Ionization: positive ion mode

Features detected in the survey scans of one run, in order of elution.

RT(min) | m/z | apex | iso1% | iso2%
0.06 | 130.970 | 4.5e1 | - | -
0.06 | 186.960 | 2.4e1 | - | -
0.08 | 158.004 | 1.3e1 | - | -
0.10 | 145.933 | 2.4e1 | - | -
0.12 | 114.968 | 1.1e1 | - | -
0.12 | 128.032 | 5.1e0 | - | -
0.15 | 102.091 | 7.1e0 | - | -
0.16 | 117.936 | 2.6e1 | - | -
0.16 | 118.948 | 1.1e1 | - | -
0.17 | 111.977 | 7.1e0 | - | -
0.18 | 107.954 | 8.1e0 | - | -
0.18 | 303.873 | 6.1e0 | - | -
0.19 | 135.947 | 1.2e1 | - | -
0.19 | 130.005 | 5.1e0 | - | -
0.19 | 128.953 | 3.4e1 | - | -
0.19 | 149.949 | 6.1e0 | - | -
0.20 | 210.927 | 8.9e0 | - | -
0.21 | 112.958 | 1.0e1 | - | -
0.22 | 114.974 | 1.3e1 | - | -
0.22 | 102.016 | 5.1e0 | - | -
0.24 | 156.972 | 6.1e0 | - | -
0.25 | 157.997 | 8.1e0 | - | -
0.26 | 186.954 | 2.3e1 | - | -
0.27 | 128.957 | 3.4e1 | - | -
0.28 | 107.956 | 1.1e1 | - | -
0.29 | 142.967 | 1.5e1 | - | -
0.29 | 303.867 | 6.1e0 | - | -
0.31 | 159.968 | 9.1e0 | - | -
0.33 | 114.970 | 9.6e0 | - | -
0.34 | 143.960 | 2.2e1 | - | -
0.34 | 135.950 | 1.1e1 | - | -
0.34 | 182.950 | 5.1e0 | - | -
0.36 | 145.934 | 2.8e1 | - | -
0.36 | 163.945 | 7.1e0 | - | -
0.38 | 117.937 | 2.7e1 | - | -
0.40 | 139.025 | 1.1e1 | - | -
0.42 | 186.959 | 2.4e1 | - | -
0.42 | 100.932 | 7.1e0 | - | -
0.43 | 107.956 | 1.1e1 | - | -
0.44 | 118.941 | 9.7e0 | - | -
0.46 | 102.094 | 8.1e0 | - | -
0.47 | 140.993 | 8.1e0 | - | -
0.50 | 258.866 | 7.1e0 | - | -
0.51 | 130.968 | 3.7e1 | - | -
0.55 | 163.939 | 7.1e0 | - | -
0.57 | 143.961 | 1.8e1 | - | -
0.57 | 107.955 | 1.1e1 | - | -
0.57 | 139.031 | 6.2e0 | - | -
0.62 | 128.952 | 3.1e1 | - | -
0.64 | 186.955 | 1.9e1 | - | -
0.64 | 124.959 | 6.1e0 | - | -
0.65 | 128.956 | 3.3e1 | - | -
0.65 | 114.969 | 1.3e1 | - | -
0.65 | 135.951 | 1.1e1 | - | -
0.66 | 130.972 | 3.2e1 | - | -
0.66 | 143.961 | 2.1e1 | - | -
0.67 | 113.965 | 3.1e1 | - | -
0.68 | 114.081 | 5.1e0 | - | -
0.68 | 146.166 | 4.3e1 | - | -
0.70 | 215.910 | 5.6e1 | - | -
0.70 | 301.879 | 5.1e1 | - | -
0.70 | 612.832 | 4.8e1 | - | -
0.70 | 450.870 | 4.7e1 | - | -
0.70 | 123.045 | 3.0e1 | - | -
0.70 | 156.019 | 2.0e1 | - | -
0.70 | 302.880 | 1.9e1 | - | -
0.70 | 597.803 | 9.6e0 | - | -
0.71 | 296.928 | 5.6e1 | - | -
0.71 | 441.854 | 5.4e1 | - | -
0.71 | 557.811 | 5.0e1 | - | -
0.71 | 256.938 | 4.6e1 | - | -
0.71 | 152.039 | 2.7e1 | - | -
0.71 | 536.829 | 1.5e1 | - | -
0.71 | 107.007 | 7.0e0 | - | -
0.72 | 129.037 | 5.5e1 | - | -
0.72 | 555.821 | 5.3e1 | - | -
0.72 | 115.996 | 2.9e1 | - | -
0.72 | 110.267 | 1.0e1 | - | -
0.73 | 100.029 | 4.9e1 | - | -
0.73 | 117.951 | 3.8e1 | - | -
0.73 | 105.009 | 3.3e1 | - | -
0.74 | 378.841 | 8.0e0 | - | -
0.84 | 158.914 | 4.7e1 | - | -
0.85 | 120.067 | 4.7e1 | - | -
0.85 | 560.122 | 1.9e1 | - | -
0.86 | 169.057 | 5.0e1 | - | -
0.86 | 130.970 | 1.7e1 | - | -
0.87 | 252.965 | 1.7e1 | - | -
0.90 | 127.044 | 3.4e1 | - | -
0.92 | 129.057 | 3.2e1 | - | -
0.93 | 111.046 | 4.5e1 | - | -
0.94 | 1571.317 | 3.4e1 | - | -
0.94 | 546.106 | 3.3e1 | - | -
0.95 | 441.075 | 5.1e1 | - | -
0.95 | 204.081 | 4.3e1 | - | -
0.95 | 867.701 | 4.3e1 | - | -
0.95 | 1391.315 | 3.9e1 | - | -
0.95 | 115.041 | 3.4e1 | - | -
0.95 | 382.848 | 3.2e1 | - | -
0.95 | 1570.849 | 3.0e1 | - | -
